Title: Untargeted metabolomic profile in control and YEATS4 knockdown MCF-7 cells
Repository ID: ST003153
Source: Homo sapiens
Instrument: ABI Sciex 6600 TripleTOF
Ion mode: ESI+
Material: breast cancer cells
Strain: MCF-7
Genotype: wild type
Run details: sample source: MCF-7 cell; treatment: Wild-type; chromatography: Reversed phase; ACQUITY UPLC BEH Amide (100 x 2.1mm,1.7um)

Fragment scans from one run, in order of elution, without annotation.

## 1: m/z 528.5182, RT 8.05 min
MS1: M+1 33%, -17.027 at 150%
222.922:100 197.137:67 398.901:67 138.051:33 175.123:33 180.091:33 184.079:33 204.104:33 206.068:33 227.128:33 247.074:33 248.067:33 302.901:33 351.143:33 368.957:33 389.978:33 441.262:33 469.996:33 333.928:29 334.231:29 338.667:29 339.208:29 342.163:29 342.358:29 345.057:29 345.412:29 347.400:29 350.277:29 352.928:29 353.131:29 382.196:29 392.714:29 392.959:29 395.165:29 395.313:29 396.051:29

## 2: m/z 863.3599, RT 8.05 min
785.441:100 863.350:100 528.226:75 675.712:75 755.421:75 785.102:75 72.082:50 204.098:50 300.136:50 366.150:50 566.328:50 640.353:50 641.346:50 652.031:50 652.365:50 708.733:50 755.750:50 804.452:50 835.003:50 224.240:25 258.134:25 265.756:25 271.156:25 358.188:25 420.144:25 515.560:25 528.785:25 539.232:25 645.995:25 648.415:25 649.092:25 654.463:25 657.112:25 667.859:25 699.752:25 701.292:25

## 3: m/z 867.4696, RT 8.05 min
731.746:100 856.464:100 184.083:50 204.106:50 231.136:50 241.145:50 244.795:50 269.132:50 297.122:50 309.185:50 315.161:50 342.004:50 366.145:50 428.231:50 429.867:50 493.131:50 499.270:50 526.058:50 528.203:50 546.561:50 672.060:50 690.762:50 698.299:50 698.960:50 701.296:50 708.706:50 709.069:50 716.307:50 728.826:50 732.062:50 732.389:50 742.368:50 755.398:50 755.746:50 785.358:50 785.780:50

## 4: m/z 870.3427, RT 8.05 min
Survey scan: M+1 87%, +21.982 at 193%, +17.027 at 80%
222.107:100 204.098:36 384.158:29 708.295:29 870.339:29 359.306:22 366.161:22 528.216:22 852.294:22 867.803:22 72.083:15 163.068:15 546.236:15 690.282:15 867.273:15 867.480:15 116.071:7 168.068:7 186.077:7 187.074:7 199.024:7 234.122:7 325.126:7 376.353:7 443.183:7 460.207:7 469.226:7 474.550:7 506.614:7 677.255:7 682.987:7 700.295:7 710.721:7 735.370:7 741.201:7 748.131:7

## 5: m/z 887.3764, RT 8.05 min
222.109:100 708.287:99 870.343:71 852.347:55 384.169:48 546.209:38 690.271:38 204.096:29 65.987:19 325.119:19 366.153:19 422.195:19 479.800:19 528.210:19 613.189:19 86.092:10 185.087:10 228.108:10 241.833:10 301.164:10 310.964:10 329.831:10 330.994:10 340.739:10 410.045:10 462.090:10 472.892:10 485.908:10 503.209:10 541.215:10 621.002:10 632.532:10 673.081:10 697.352:10 715.476:10 806.359:10

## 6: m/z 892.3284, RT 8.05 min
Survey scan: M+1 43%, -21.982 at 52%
892.326:100 222.115:4 887.471:4 56.050:2 86.099:2 161.074:2 165.038:2 215.144:2 220.810:2 237.983:2 250.089:2 343.899:2 375.141:2 378.447:2 384.169:2 393.901:2 405.018:2 405.870:2 524.071:2 546.226:2 562.825:2 577.240:2 636.422:2 656.100:2 657.379:2 677.631:2 690.260:2 698.433:2 702.401:2 703.553:2 708.291:2 708.759:2 735.385:2 772.251:2 779.395:2 839.969:2

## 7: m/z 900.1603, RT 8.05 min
900.159:100 892.355:13 70.065:5 381.230:5 467.277:5 738.407:5 892.468:5 89.922:3 120.089:3 149.048:3 165.184:3 184.089:3 184.799:3 196.056:3 206.935:3 207.076:3 312.167:3 360.370:3 444.053:3 479.434:3 502.198:3 513.288:3 522.296:3 589.261:3 608.476:3 630.071:3 718.241:3 730.067:3 750.997:3 798.147:3 810.635:3 820.089:3 824.357:3 827.471:3 827.737:3 829.449:3

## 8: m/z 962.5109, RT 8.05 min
900.164:100 900.505:80 962.516:60 190.082:40 899.843:40 70.067:20 184.087:20 186.081:20 201.108:20 233.106:20 247.299:20 260.315:20 339.925:20 358.196:20 375.672:20 393.120:20 454.862:20 667.888:20 670.320:20 695.357:20 748.527:20 750.166:20 784.157:20 787.372:20 806.498:20 811.191:20 854.491:20 862.211:20 862.929:20 864.519:20 865.031:20 872.322:20 873.426:20 885.968:20 899.995:20 900.834:20

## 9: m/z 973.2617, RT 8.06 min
948.752:100 949.008:100 962.782:60 446.081:40 484.150:40 676.381:40 709.399:40 734.273:40 820.463:40 851.498:40 948.497:40 949.242:40 962.503:40 963.008:40 184.081:20 200.906:20 216.769:20 249.237:20 301.874:20 306.684:20 331.170:20 393.184:20 432.698:20 453.263:20 454.212:20 514.518:20 535.262:20 675.694:20 708.729:20 738.743:20 785.110:20 785.445:20 790.344:20 796.805:20 804.117:20 805.720:20

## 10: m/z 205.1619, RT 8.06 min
128.076:100 83.050:91 100.082:45 55.054:36 71.051:36 84.083:36 60.086:27 56.053:18 67.058:18 82.071:18 110.067:18 130.140:18 143.159:18 146.089:18 70.068:9 72.084:9 74.025:9 85.030:9 86.034:9 100.994:9 103.107:9 115.047:9 118.068:9 126.058:9 141.043:9 142.130:9 144.083:9 149.991:9 162.140:9 188.080:9 193.918:9 132.954:8 134.107:8 136.072:8 140.111:8 140.879:8

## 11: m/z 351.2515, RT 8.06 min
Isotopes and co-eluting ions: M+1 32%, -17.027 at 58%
351.253:100 130.124:40 339.107:40 56.053:20 58.068:20 83.045:20 84.080:20 108.970:20 110.061:20 116.077:20 129.100:20 137.070:20 141.098:20 168.074:20 234.907:20 239.137:20 250.183:20 300.068:20 304.066:20 314.201:20 344.699:20 221.899:17 224.038:17 227.223:17 228.923:17 229.783:17 230.231:17 232.141:17 235.170:17 253.009:17 253.193:17 255.942:17 256.261:17 259.036:17 259.289:17 260.812:17

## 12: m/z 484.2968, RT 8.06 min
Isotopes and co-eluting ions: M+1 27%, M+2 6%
484.298:100 351.256:4 84.083:3 112.053:1 369.265:1 58.066:1
